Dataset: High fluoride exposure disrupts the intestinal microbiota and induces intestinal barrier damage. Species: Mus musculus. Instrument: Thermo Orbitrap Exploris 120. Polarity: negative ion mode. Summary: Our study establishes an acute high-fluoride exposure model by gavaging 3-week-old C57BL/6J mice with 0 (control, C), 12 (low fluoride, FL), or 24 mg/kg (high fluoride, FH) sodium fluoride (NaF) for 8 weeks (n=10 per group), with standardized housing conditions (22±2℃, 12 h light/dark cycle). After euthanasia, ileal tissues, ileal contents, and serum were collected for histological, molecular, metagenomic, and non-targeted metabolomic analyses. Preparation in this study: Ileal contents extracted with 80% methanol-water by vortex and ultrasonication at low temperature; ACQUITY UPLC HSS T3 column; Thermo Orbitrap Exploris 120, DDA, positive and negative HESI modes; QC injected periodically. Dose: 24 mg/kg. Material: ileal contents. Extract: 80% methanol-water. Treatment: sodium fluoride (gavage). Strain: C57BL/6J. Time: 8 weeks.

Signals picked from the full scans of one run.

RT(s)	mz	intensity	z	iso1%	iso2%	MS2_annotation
227	301.165	4.4e6	1	17	-	C15H25O6-
227	387.201	3.1e7	1	19	4	C19H31O8-
228	500.267	6.0e8	1	29	5
228	676.336	2.9e7	1	38	11
228	677.802	7.7e6	1	17	-
228	503.266	7.7e6	1	19	-
228	383.127	5.9e6	1	22	-
229	514.283	1.5e8	1	29	5
229	91.003	6.4e6	-	-	-
231	596.275	1.2e7	2	62	-
231	385.143	6.6e6	1	19	-
231	512.267	1.7e8	1	30	-
231	417.118	3.6e7	1	23	5	C21H21O9-
232	674.320	7.4e6	1	38	-
232	948.404	4.1e6	1	54	20
232	530.277	7.7e8	1	31	6
232	333.007	6.0e7	1	16	4	C15H9O7S-
232	533.278	1.2e7	1	19	-
233	517.098	5.0e6	1	24	-
233	269.045	7.4e7	1	15	2
233	528.262	6.3e7	1	29	-
233	473.108	1.4e7	1	30	5	C23H21O11-
233	363.017	5.8e6	1	18	-	C16H11O8S-
233	519.113	5.0e6	1	27	-
233	296.616	8.6e6	2	31	-
233	526.247	5.8e6	1	34	-
234	660.341	4.1e7	1	35	10
234	91.003	6.0e6	-	-	-
234	563.380	1.5e7	1	31	7
234	294.600	6.8e6	2	28	-
235	385.186	4.7e6	1	25	-	C19H29O8-
235	498.252	4.3e7	1	30	-
235	297.097	1.2e7	1	16	-
236	291.090	4.7e6	-	-	-	C12H19O6S-
236	544.293	6.9e6	1	39	-
236	513.976	6.3e6	-	-	-
239	510.252	4.1e7	1	30	-
239	517.282	9.4e7	-	-	-
240	514.282	6.8e9	1	31	6
240	128.572	1.4e7	-	-	-
240	128.569	5.0e6	-	-	-
240	514.595	7.0e6	-	-	-
241	518.283	1.7e7	-	-	-
241	484.274	8.5e6	-	-	-
241	513.979	7.1e6	-	-	-
241	676.335	4.9e7	1	37	10
241	836.333	7.3e6	1	45	-
241	547.293	5.5e6	-	-	-
242	948.404	4.1e6	-	-	-
243	483.235	4.6e6	-	-	-
243	526.245	4.6e6	-	-	-
243	321.043	4.5e7	1	20	-
244	337.038	9.4e6	1	12	-	C15H13O7S-
244	351.053	9.6e6	1	22	-	C16H15O7S-
245	512.267	4.0e9	1	30	-
245	349.001	3.4e7	-	-	-	C15H9O8S-
245	128.068	8.5e6	-	-	-
246	350.004	6.2e6	-	-	-
246	934.534	7.8e6	1	53	-
246	511.964	4.1e6	-	-	-
246	467.263	7.7e6	1	45	-	C25H39O8-
248	501.286	7.5e6	-	-	-
248	377.069	6.2e6	1	18	-	C18H17O7S-
248	296.110	5.2e6	-	-	-
249	612.193	6.0e6	-	-	-
249	253.050	1.5e7	1	15	-
250	295.608	1.5e7	-	-	-
250	556.294	5.7e6	-	-	-
250	423.274	2.7e7	1	28	5	C24H39O6-
250	936.549	2.2e7	1	54	-
251	469.279	1.0e8	1	28	6
251	508.757	2.5e7	2	53	-
251	847.555	6.8e6	1	45	19
251	467.264	7.4e6	1	27	-	C25H39O8-
251	296.616	2.1e8	2	30	-
251	297.615	1.5e7	2	42	-
251	473.257	9.7e6	1	28	-
251	464.300	9.2e6	1	31	-
251	421.259	5.4e6	1	19	-	C24H37O6-
251	922.569	1.5e7	1	56	18
251	544.293	9.1e6	1	25	-
251	570.309	8.2e6	1	31	-
252	594.240	2.2e7	-	-	-
252	938.563	1.8e7	-	-	-
252	528.263	9.9e6	1	32	-
252	547.293	7.5e6	1	33	-
252	598.213	5.1e6	-	-	-
252	940.569	4.1e6	-	-	-
252	498.288	1.4e9	1	29	4
252	494.257	2.5e7	1	29	-
252	501.288	1.8e7	1	16	-
252	997.583	6.8e6	1	53	-
253	418.226	6.9e6	-	-	-	C20H36NO6S-
253	409.189	5.6e6	-	-	-	C18H33O8S-
254	517.282	8.0e7	1	19	4
255	938.565	1.7e7	1	66	19
255	128.572	1.3e7	-	-	-
255	514.282	5.9e9	1	30	6
255	513.989	5.0e6	-	-	-
257	513.973	5.7e6	-	-	-
257	484.274	5.2e6	-	-	-
257	979.588	5.5e6	1	55	-
257	464.300	5.1e6	-	-	-
258	922.569	5.0e6	-	-	-
258	453.284	6.9e6	1	36	-
258	595.242	6.0e6	-	-	-
258	500.292	1.7e7	-	-	-
258	295.608	7.6e6	-	-	-
259	614.208	2.2e7	1	37	12
259	977.575	1.5e7	1	61	-
260	462.285	2.1e7	1	28	-	C26H40NO6-
260	598.213	4.1e6	-	-	-
260	481.207	9.1e6	1	30	-	C24H33O10-
260	920.553	8.1e6	1	51	-
260	499.751	7.9e6	2	49	-
260	451.269	7.6e6	1	29	-	C25H39O7-
262	298.115	4.7e6	-	-	-
262	500.759	4.5e6	-	-	-
262	485.220	1.0e7	-	-	-
263	496.272	1.4e8	1	30	-
263	327.217	4.4e6	1	25	-
263	510.252	3.3e7	1	29	-
263	531.298	1.6e7	1	35	-
263	649.358	5.6e6	1	34	10	C35H53O11-
264	500.292	6.5e6	-	-	-
264	542.314	4.5e6	1	34	-	C28H48NO7S-
264	509.277	6.0e6	-	-	-
264	494.311	8.1e6	1	33	9	C27H44NO7-
264	554.315	8.0e6	1	32	-
264	467.264	9.1e6	1	25	-	C25H39O8-
265	508.757	1.7e7	2	48	-
265	459.251	5.7e6	1	23	27
265	720.898	4.2e6	2	73	-
266	469.279	2.0e8	1	28	5
266	847.556	1.8e7	1	47	14
266	570.342	1.4e7	1	37	7
266	922.569	1.2e7	1	62	21
266	938.564	1.2e7	1	62	23
266	920.553	4.5e6	1	50	-
266	831.561	3.4e7	1	54	16
266	911.517	8.4e6	1	54	18
266	712.900	5.3e6	2	76	-
266	453.284	1.2e8	1	28	5
266	331.248	3.2e7	1	19	3	C18H35O5-
266	269.045	2.3e7	1	17	2
266	815.566	1.8e7	1	55	17
266	500.759	1.3e7	2	51	-
266	443.256	5.1e6	1	29	35
267	487.236	7.8e7	1	26	4
267	407.279	7.0e7	1	27	4	C24H39O5-
267	895.522	1.3e7	1	49	20
267	391.178	1.1e7	1	22	5	C18H31O7S-
267	528.299	9.6e6	1	20	-
267	91.003	5.7e6	-	-	-
267	529.282	1.4e7	-	-	-
267	100.933	6.5e6	-	-	-
267	556.330	4.7e6	-	-	-
268	568.327	1.6e7	1	41	-	C33H46NO7-
268	530.286	4.4e6	-	-	-
269	451.269	1.5e7	1	31	-	C25H39O7-
269	405.264	1.4e7	1	27	-
270	329.232	6.7e7	1	20	2
271	423.274	2.7e7	1	27	5
271	464.301	8.3e7	1	30	5	C26H42NO6-
272	564.226	5.2e6	1	46	11
272	872.587	9.4e6	1	62	20
272	831.561	5.5e6	1	48	16
272	365.033	4.5e6	1	23	-
272	500.759	1.7e7	2	54	-
273	815.565	1.3e8	1	54	15
273	407.279	4.0e7	1	27	4	C24H39O5-
273	704.903	8.6e6	2	80	-
273	443.256	7.1e6	1	31	29
273	895.523	6.2e6	1	53	18
273	816.067	6.1e6	1	28	-
273	90.619	5.5e6	-	-	-
273	507.204	4.5e6	1	30	-
273	100.933	9.6e6	-	-	-
273	811.535	9.2e6	1	64	-
274	449.254	9.9e6	1	28	-	C25H37O7-
274	813.550	8.8e6	1	51	-
274	403.248	7.9e6	1	28	-	C24H35O5-
274	647.342	1.5e7	1	37	11	C35H51O11-
274	451.269	2.2e7	1	28	-	C25H39O7-
274	405.264	8.5e6	1	24	-	C24H37O5-
275	287.222	2.9e7	1	20	3
275	487.305	5.4e6	1	30	-
275	904.559	5.7e6	1	56	-
275	695.509	5.1e6	1	38	10
276	498.288	5.5e8	1	30	5
276	815.565	2.1e8	1	53	14
276	90.619	9.1e6	-	-	-
276	90.731	4.6e6	-	-	-
276	453.284	4.3e8	1	27	5
276	906.575	4.0e7	1	54	21
276	816.067	1.8e7	1	16	-
276	525.215	6.1e6	1	36	-
277	987.515	2.5e7	1	58	20
277	375.184	2.0e7	1	21	-
277	941.509	9.8e6	1	49	21
278	540.299	5.8e6	1	31	-
278	598.213	7.8e6	1	36	13
278	91.003	5.7e6	-	-	-
278	393.264	4.3e6	1	28	-
278	570.342	2.0e7	1	40	7
278	134.894	5.5e6	-	-	-
279	100.933	1.4e7	-	-	-
279	499.752	9.5e6	2	42	-
279	703.326	5.9e6	1	36	9
279	976.613	5.1e6	1	71	-
279	902.544	4.8e6	1	74	-
279	216.853	4.0e6	-	-	-
279	451.269	3.3e8	1	27	-	C25H39O7-
279	405.263	2.6e8	1	26	-
279	904.559	4.2e7	1	56	-
279	702.887	4.9e6	2	93	-
280	811.534	4.0e8	1	54	-
280	90.171	1.7e7	-	-	-
280	441.240	1.3e7	1	30	34
280	90.283	9.1e6	-	-	-
280	505.189	9.0e6	1	37	-
280	849.526	4.8e6	1	57	62
280	813.548	5.5e8	1	52	-
280	90.395	2.2e7	-	-	-
280	90.507	1.2e7	-	-	-
280	90.619	6.0e6	-	-	-
280	704.901	4.5e6	-	-	-
281	507.205	8.5e6	1	36	-
281	815.059	5.1e6	-	-	-
281	814.514	4.3e6	-	-	-
281	815.563	2.5e8	1	46	11
281	816.067	2.6e7	1	23	-
281	90.731	4.0e6	-	-	-
281	525.215	9.2e6	-	-	-
282	407.280	3.5e7	1	27	6
282	453.284	4.4e8	1	28	5
282	100.933	1.6e7	-	-	-
282	498.288	6.0e8	1	29	-
282	907.578	1.4e7	1	32	9
282	501.289	7.5e6	1	22	-
282	443.256	4.5e6	-	-	-
283	957.504	7.4e6	1	61	19
283	911.499	5.3e6	1	45	17
283	500.291	2.8e7	-	-	-
283	134.894	7.1e6	-	-	-
283	403.248	6.8e6	1	33	-
283	795.452	1.2e7	1	50	13	C42H67O14-
283	598.213	8.6e6	1	41	-
283	449.254	7.2e6	1	29	-	C25H37O7-
284	296.616	3.3e7	2	29	-
284	554.348	5.3e6	1	37	-
285	531.299	2.9e7	1	30	-
285	471.310	5.1e6	1	31	-
285	451.269	2.1e8	1	29	-
285	811.535	3.0e7	1	53	-
285	499.752	6.7e6	2	42	-
285	216.853	6.0e6	-	-	-
285	505.189	4.1e6	1	33	-
286	116.928	2.5e7	-	-	-
286	813.549	2.2e7	1	50	-
286	100.933	1.2e7	-	-	-
286	313.238	3.1e7	1	19	3	C18H33O4-
286	221.081	7.4e6	1	14	-
286	591.343	4.6e6	1	42	9	C35H47N2O6-
287	765.442	5.5e6	1	47	12
287	520.363	7.5e6	1	31	8
287	463.305	1.1e7	1	31	-	C27H43O6-
287	509.311	9.1e6	1	30	5	C28H45O8-
288	100.933	1.4e7	-	-	-
288	556.330	7.0e6	1	33	8
288	524.299	6.8e6	1	28	-	LPS 18:0, C24H48NO9P [M-H]-
288	554.348	3.0e7	1	36	7	C33H48NO6-
289	985.499	7.2e6	1	51	20
289	288.619	7.2e6	2	35	-
289	518.348	2.2e7	1	34	-	C30H48NO6-
289	487.306	4.3e6	1	32	-
290	91.003	5.0e6	-	-	-
291	631.347	1.1e7	1	38	13	C35H51O10-
291	554.315	4.3e6	-	-	-
291	371.206	3.9e7	1	21	3	C19H31O7-
291	437.290	3.1e7	1	28	4	C25H41O6-
291	471.132	6.7e6	1	31	10
291	552.332	3.6e7	1	38	-	C33H46NO6-
291	100.933	1.3e7	-	-	-
292	652.257	4.4e6	1	55	15
292	797.556	5.2e6	1	51	-
292	441.240	8.8e6	1	27	30
293	451.269	2.1e8	1	28	-	C25H39O7-
293	811.535	1.9e7	1	52	-	C48H75O10-
293	523.199	1.7e7	1	38	-
293	505.189	5.4e6	1	38	-
293	687.331	4.3e6	1	42	12
293	813.550	5.5e7	1	50	-
294	90.730	1.4e7	-	-	-
294	500.759	5.4e6	-	-	-
294	408.282	6.1e7	-	-	-
294	444.259	5.8e6	-	-	-
294	470.275	5.4e6	1	29	-
294	507.204	2.2e7	1	41	12
295	815.564	1.3e9	1	53	16	C48H79O10-
295	90.619	5.4e7	-	-	-
295	90.731	2.9e7	-	-	-
295	525.215	2.4e7	-	-	-
295	90.842	8.1e6	-	-	-
295	853.543	4.6e6	-	-	-
295	132.923	4.1e6	-	-	-
295	100.933	2.5e7	-	-	-
295	115.920	6.0e6	-	-	-
295	851.543	1.1e7	-	-	-	C48H80ClO10-
295	409.285	9.7e6	1	13	-
296	453.284	5.3e8	1	28	5
296	407.279	2.4e8	-	-	-
296	144.923	1.9e7	-	-	-
296	873.608	7.4e6	1	49	22
296	445.252	6.3e6	1	32	-
296	704.902	4.3e6	2	99	-
296	443.256	2.2e7	-	-	-
296	852.546	5.9e6	-	-	-
296	526.218	9.2e6	1	29	-
298	799.571	2.5e7	1	54	15
298	645.327	6.4e6	1	42	-	C35H49O11-
298	593.358	6.4e6	1	36	8	C35H49N2O6-
298	437.290	9.9e7	1	27	5
298	783.576	1.3e7	1	54	15
298	391.284	8.2e6	1	26	4
298	327.217	7.6e6	1	23	-	C18H31O5-
298	549.270	5.5e6	1	35	8	C29H41O10-
299	288.619	5.5e6	2	31	-
300	296.616	1.7e7	2	30	-
301	144.923	9.6e6	-	-	-
302	520.363	2.9e7	1	34	7
302	471.311	6.3e6	1	30	5	C29H43O5-
302	620.288	4.4e6	1	44	13
302	91.003	4.3e6	-	-	-
303	631.347	3.0e7	1	37	9	C35H51O10-
303	499.306	1.0e7	1	34	7
304	554.347	6.0e7	1	36	7	C33H48NO6-
304	654.273	7.0e6	1	51	15
304	435.274	5.5e7	1	28	4
304	507.205	6.1e6	1	36	10
304	389.269	4.7e6	1	28	-
304	529.283	4.5e6	1	31	-
305	91.003	4.6e6	-	-	-
305	115.920	4.2e6	-	-	-
305	435.333	1.7e7	1	30	3
305	629.332	1.2e7	1	38	-
306	134.894	1.1e7	-	-	-
306	721.525	1.0e7	1	46	15
306	349.214	9.4e6	1	20	34
306	627.483	7.2e6	1	40	10	C36H67O8-
306	313.237	2.4e8	1	21	2	C18H33O4-
306	413.163	1.9e7	1	31	6
306	144.923	1.4e7	-	-	-
306	117.928	4.5e6	1	10	-
307	311.222	6.6e6	1	20	19	C18H31O4-
308	385.222	7.4e7	1	22	3	C20H33O7-
308	485.148	1.0e7	1	31	9
308	465.321	5.2e6	1	30	5
308	91.003	4.3e6	-	-	-
308	437.290	2.2e7	1	30	5	C25H41O6-
308	391.284	1.1e7	1	25	4	C24H39O4-
310	463.305	2.4e7	1	29	-	C27H43O6-
310	435.274	7.0e6	1	30	-	C25H39O6-
310	115.920	4.1e6	-	-	-
311	460.306	6.1e6	1	29	-	C27H42NO5-
311	91.004	4.1e6	-	-	-
313	631.348	8.9e6	1	37	11	C35H51O10-
314	134.894	7.7e6	-	-	-
314	144.923	1.2e7	-	-	-
315	313.238	1.3e7	1	20	2
316	437.349	8.7e6	1	26	5
317	144.923	1.2e7	-	-	-
317	134.894	6.6e6	-	-	-
318	639.410	4.4e6	1	40	10	C35H59O10-
320	144.923	1.2e7	-	-	-
320	435.274	4.6e6	1	28	-	C25H39O6-
320	389.269	7.0e6	1	26	3
321	311.222	2.4e7	1	20	2	C18H31O4-
321	134.894	6.7e6	-	-	-
322	134.894	6.2e6	-	-	-
322	633.364	7.4e6	1	40	10	C35H53O10-
323	398.265	6.8e6	1	21	3	C20H36N3O5-
325	144.923	1.3e7	-	-	-
325	629.332	2.8e7	1	39	9
325	134.894	8.6e6	-	-	-
325	115.920	4.5e6	-	-	-
325	729.257	4.1e6	1	48	15
326	437.290	8.7e7	1	27	5	C25H41O6-
326	783.576	4.0e7	1	52	15
326	100.933	2.1e7	-	-	-
326	391.284	7.3e6	1	25	4
326	515.304	5.6e6	1	34	6
327	144.923	1.6e7	-	-	-
327	216.853	5.6e6	-	-	-
327	491.210	5.5e6	1	37	9
328	633.363	5.6e6	1	40	10
329	311.222	5.3e6	1	20	-
329	293.212	4.6e6	1	22	-	C18H29O3-
329	564.330	6.0e6	1	30	6	LPC 18:2, C26H50NO7P [M+HCOO]-
330	134.894	1.0e7	-	-	-
